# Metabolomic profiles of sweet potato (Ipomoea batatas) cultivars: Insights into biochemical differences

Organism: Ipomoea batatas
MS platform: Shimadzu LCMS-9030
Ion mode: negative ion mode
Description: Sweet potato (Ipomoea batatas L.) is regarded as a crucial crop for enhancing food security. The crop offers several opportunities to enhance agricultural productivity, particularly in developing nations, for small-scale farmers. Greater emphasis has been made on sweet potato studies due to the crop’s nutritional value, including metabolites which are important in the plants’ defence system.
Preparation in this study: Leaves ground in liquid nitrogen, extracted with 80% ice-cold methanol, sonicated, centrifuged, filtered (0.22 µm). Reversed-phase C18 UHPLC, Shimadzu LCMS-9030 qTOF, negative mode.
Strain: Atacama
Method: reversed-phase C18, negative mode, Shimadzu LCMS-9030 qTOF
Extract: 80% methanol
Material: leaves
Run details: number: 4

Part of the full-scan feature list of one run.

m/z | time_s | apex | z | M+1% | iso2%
445.153 | 429 | 2.0e3 | - | - | -
445.635 | 429 | 1.6e3 | - | - | -
667.064 | 429 | 1.2e3 | - | - | -
617.234 | 429 | 1.4e3 | - | - | -
621.237 | 429 | 1.4e3 | 1 | 39 | -
489.222 | 429 | 1.1e3 | - | - | -
475.209 | 429 | 2.4e3 | - | - | -
507.147 | 429 | 1.7e3 | - | - | -
580.178 | 429 | 1.4e3 | - | - | -
527.300 | 429 | 1.3e3 | - | - | -
482.725 | 429 | 1.2e3 | 3 | 58 | -
481.892 | 429 | 1.2e3 | 3 | 63 | -
482.138 | 430 | 1.3e3 | - | - | -
601.216 | 430 | 1.3e3 | - | - | -
911.470 | 430 | 1.2e3 | - | - | -
539.217 | 430 | 1.1e3 | - | - | -
445.962 | 430 | 1.7e3 | - | - | -
482.777 | 430 | 1.5e3 | - | - | -
553.315 | 430 | 1.3e3 | - | - | -
481.610 | 430 | 1.0e3 | - | - | -
481.821 | 430 | 2.1e3 | - | - | -
559.312 | 430 | 2.0e3 | - | - | -
445.596 | 430 | 1.5e3 | - | - | -
481.120 | 430 | 1.1e3 | - | - | -
556.197 | 430 | 1.1e3 | - | - | -
555.140 | 430 | 2.5e3 | - | - | -
483.783 | 430 | 1.1e3 | - | - | -
987.520 | 431 | 2.4e3 | - | - | -
481.689 | 431 | 1.7e3 | - | - | -
327.183 | 431 | 1.6e3 | - | - | -
484.177 | 431 | 1.4e3 | - | - | -
481.972 | 431 | 1.1e3 | - | - | -
952.503 | 431 | 1.1e3 | - | - | -
917.516 | 431 | 2.5e3 | 1 | 46 | -
481.787 | 431 | 2.2e3 | - | - | -
666.062 | 431 | 2.2e3 | - | - | -
453.282 | 431 | 2.0e3 | - | - | -
481.942 | 431 | 1.4e3 | - | - | -
482.856 | 431 | 1.2e3 | - | - | -
483.961 | 431 | 1.0e3 | - | - | -
